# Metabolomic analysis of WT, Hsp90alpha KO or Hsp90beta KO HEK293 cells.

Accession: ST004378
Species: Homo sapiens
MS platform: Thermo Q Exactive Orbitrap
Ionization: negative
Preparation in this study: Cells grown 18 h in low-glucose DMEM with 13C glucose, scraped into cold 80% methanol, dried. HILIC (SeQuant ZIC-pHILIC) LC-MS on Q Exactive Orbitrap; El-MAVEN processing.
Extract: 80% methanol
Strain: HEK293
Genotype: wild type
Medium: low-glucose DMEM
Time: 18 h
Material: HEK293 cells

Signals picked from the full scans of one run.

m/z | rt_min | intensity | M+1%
665.119 | 11.87 | 1.1e5 | -
229.012 | 11.87 | 1.0e5 | -
253.983 | 11.87 | 9.3e4 | -
154.051 | 11.87 | 7.9e4 | -
157.014 | 11.87 | 7.0e4 | -
150.002 | 11.87 | 6.9e4 | -
338.996 | 11.87 | 6.7e4 | -
406.032 | 11.87 | 6.6e4 | -
150.020 | 11.87 | 6.2e4 | -
407.058 | 11.87 | 5.8e4 | -
141.092 | 11.87 | 4.6e4 | -
182.021 | 11.87 | 4.1e4 | -
643.137 | 11.89 | 1.8e5 | -
596.090 | 11.89 | 1.6e5 | -
654.087 | 11.89 | 1.1e5 | -
301.026 | 11.89 | 8.3e4 | -
174.027 | 11.89 | 8.1e4 | -
558.066 | 11.89 | 6.8e4 | -
593.080 | 11.89 | 6.5e4 | -
102.028 | 11.89 | 6.4e4 | -
728.157 | 11.89 | 4.9e4 | -
174.022 | 11.89 | 4.3e4 | -
175.038 | 11.91 | 3.2e5 | -
349.088 | 11.91 | 2.3e5 | 22
146.568 | 11.91 | 7.4e4 | -
157.062 | 11.91 | 5.5e4 | -
248.009 | 11.91 | 5.5e4 | -
443.046 | 11.93 | 2.0e5 | -
210.014 | 11.93 | 2.0e5 | -
318.061 | 11.93 | 1.7e5 | -
171.041 | 11.93 | 1.1e5 | -
865.135 | 11.93 | 1.1e5 | -
634.110 | 11.93 | 1.0e5 | -
315.051 | 11.93 | 5.0e4 | -
221.025 | 11.95 | 2.4e5 | -
140.035 | 11.95 | 1.8e5 | -
596.115 | 11.95 | 1.3e5 | -
178.054 | 11.95 | 1.2e5 | -
185.118 | 11.95 | 9.8e4 | -
121.031 | 11.95 | 7.6e4 | -
854.185 | 11.95 | 7.1e4 | -
139.051 | 11.95 | 7.0e4 | -
246.005 | 11.95 | 5.1e4 | -
199.098 | 11.95 | 4.1e4 | -
325.782 | 11.95 | 4.0e4 | -
125.123 | 11.95 | 3.3e4 | -
501.031 | 11.97 | 1.8e5 | -
534.064 | 11.97 | 1.3e5 | -
539.081 | 11.97 | 1.1e5 | -
948.676 | 11.97 | 8.2e4 | -
171.981 | 11.97 | 7.4e4 | -
367.066 | 11.97 | 6.5e4 | -
182.034 | 11.97 | 6.1e4 | -
172.142 | 11.97 | 5.2e4 | -
208.036 | 11.97 | 5.1e4 | -
71.856 | 11.97 | 4.1e4 | -
93.685 | 11.97 | 3.8e4 | -
403.054 | 11.99 | 1.6e5 | -
127.004 | 11.99 | 1.0e5 | -
393.094 | 11.99 | 9.2e4 | -
193.015 | 11.99 | 8.4e4 | -
70.236 | 11.99 | 7.4e4 | -
72.301 | 11.99 | 5.8e4 | -
265.042 | 11.99 | 5.6e4 | -
326.039 | 12.01 | 3.5e5 | -
327.042 | 12.01 | 1.8e5 | -
83.025 | 12.01 | 1.6e5 | -
275.045 | 12.01 | 1.3e5 | -
78.957 | 12.01 | 1.0e5 | -
171.078 | 12.01 | 7.7e4 | -
174.055 | 12.01 | 7.7e4 | -
122.033 | 12.01 | 6.6e4 | -
503.093 | 12.01 | 5.7e4 | -
313.171 | 12.01 | 5.3e4 | -
128.045 | 12.01 | 4.6e4 | -
307.997 | 12.01 | 3.7e4 | -
259.022 | 12.03 | 1.5e5 | -
210.045 | 12.03 | 1.2e5 | -
498.077 | 12.03 | 8.2e4 | -
162.056 | 12.03 | 6.7e4 | -
205.030 | 12.03 | 5.2e4 | -
414.103 | 12.03 | 5.1e4 | -
322.046 | 12.05 | 2.3e5 | -
260.089 | 12.05 | 2.3e5 | -
642.080 | 12.05 | 2.0e5 | 25
261.109 | 12.05 | 1.7e5 | -
616.154 | 12.05 | 1.1e5 | -
618.161 | 12.05 | 1.1e5 | -
258.452 | 12.05 | 8.7e4 | -
180.030 | 12.05 | 6.4e4 | -
251.148 | 12.05 | 5.8e4 | -
145.014 | 12.05 | 5.1e4 | -
613.144 | 12.07 | 3.0e5 | 35
347.049 | 12.07 | 2.7e5 | -
848.112 | 12.07 | 1.9e5 | 29
817.124 | 12.07 | 1.6e5 | -
508.012 | 12.07 | 7.3e4 | -
166.051 | 12.07 | 6.2e4 | -
383.037 | 12.07 | 5.6e4 | -
127.076 | 12.07 | 5.1e4 | -
135.020 | 12.07 | 5.0e4 | -
155.035 | 12.07 | 5.0e4 | -
201.052 | 12.07 | 4.9e4 | -
183.103 | 12.07 | 4.8e4 | -
853.128 | 12.07 | 4.7e4 | -
258.052 | 12.07 | 4.1e4 | -
616.113 | 12.09 | 3.1e5 | -
308.052 | 12.09 | 2.8e5 | 23
306.547 | 12.09 | 1.8e5 | 51
126.031 | 12.09 | 1.6e5 | -
344.039 | 12.09 | 1.4e5 | -
941.136 | 12.09 | 1.2e5 | -
222.077 | 12.09 | 7.2e4 | -
640.073 | 12.09 | 6.9e4 | -
199.134 | 12.09 | 5.6e4 | -
200.174 | 12.09 | 5.0e4 | -
260.023 | 12.09 | 4.5e4 | -
269.248 | 12.09 | 3.5e4 | -
389.133 | 12.11 | 2.5e5 | -
730.087 | 12.11 | 2.3e5 | -
110.036 | 12.11 | 1.5e5 | -
383.113 | 12.11 | 1.2e5 | -
329.987 | 12.11 | 9.3e4 | -
336.069 | 12.11 | 6.7e4 | -
87.045 | 12.11 | 5.7e4 | -
79.361 | 12.11 | 5.5e4 | -
128.030 | 12.11 | 5.2e4 | -
178.977 | 12.11 | 4.2e4 | -
430.035 | 12.13 | 3.8e5 | -
617.024 | 12.13 | 3.7e5 | -
168.991 | 12.13 | 2.8e5 | -
241.060 | 12.13 | 1.9e5 | -
715.004 | 12.13 | 1.3e5 | -
735.044 | 12.13 | 9.1e4 | -
196.009 | 12.13 | 6.6e4 | -
426.052 | 12.13 | 6.1e4 | -
424.016 | 12.13 | 5.3e4 | -
130.060 | 12.13 | 5.0e4 | -
167.035 | 12.13 | 4.7e4 | -
387.972 | 12.13 | 4.5e4 | -
183.041 | 12.13 | 4.1e4 | -
272.018 | 12.15 | 3.5e5 | -
304.038 | 12.15 | 2.9e5 | 41
421.006 | 12.15 | 2.8e5 | -
266.968 | 12.15 | 2.7e5 | -
529.015 | 12.15 | 2.3e5 | -
271.993 | 12.15 | 1.5e5 | -
247.039 | 12.15 | 1.2e5 | -
423.012 | 12.15 | 9.7e4 | -
611.148 | 12.15 | 9.4e4 | -
525.941 | 12.15 | 9.3e4 | -
268.983 | 12.15 | 9.2e4 | -
307.550 | 12.15 | 7.9e4 | -
118.041 | 12.15 | 4.8e4 | -
148.040 | 12.15 | 4.3e4 | -
601.939 | 12.17 | 2.4e5 | -
621.981 | 12.17 | 2.1e5 | -
305.069 | 12.17 | 1.8e5 | -
367.954 | 12.17 | 1.8e5 | -
699.922 | 12.17 | 1.8e5 | -
280.036 | 12.17 | 1.5e5 | -
704.060 | 12.17 | 1.3e5 | -
224.023 | 12.17 | 1.2e5 | -
168.030 | 12.17 | 9.1e4 | -
232.022 | 12.17 | 7.1e4 | -
360.002 | 12.17 | 6.4e4 | -
182.046 | 12.17 | 5.6e4 | -
244.023 | 12.17 | 5.4e4 | -
277.033 | 12.19 | 3.0e5 | -
154.015 | 12.19 | 2.3e5 | -
119.026 | 12.19 | 2.2e5 | -
219.062 | 12.19 | 1.4e5 | -
86.025 | 12.19 | 1.1e5 | -
291.990 | 12.19 | 1.0e5 | -
487.110 | 12.19 | 9.2e4 | -
392.114 | 12.19 | 8.8e4 | -
262.093 | 12.19 | 8.7e4 | -
231.006 | 12.19 | 6.9e4 | -
408.012 | 12.21 | 3.7e5 | -
231.027 | 12.21 | 2.4e5 | -
207.051 | 12.21 | 1.9e5 | -
112.004 | 12.21 | 1.8e5 | -
152.035 | 12.21 | 1.1e5 | -
139.017 | 12.21 | 1.1e5 | -
164.035 | 12.21 | 1.0e5 | -
231.019 | 12.21 | 7.7e4 | -
234.029 | 12.23 | 2.7e5 | -
329.004 | 12.23 | 1.8e5 | -
398.026 | 12.23 | 1.3e5 | -
406.004 | 12.23 | 1.3e5 | -
93.034 | 12.23 | 8.5e4 | -
575.312 | 12.23 | 4.7e4 | -
246.073 | 12.25 | 1.9e5 | -
300.049 | 12.25 | 1.3e5 | -
79.966 | 12.25 | 1.1e5 | -
83.014 | 12.25 | 1.0e5 | -
193.035 | 12.25 | 5.2e4 | -
73.029 | 12.27 | 3.4e5 | -
199.170 | 12.27 | 2.9e5 | -
99.009 | 12.27 | 2.4e5 | -
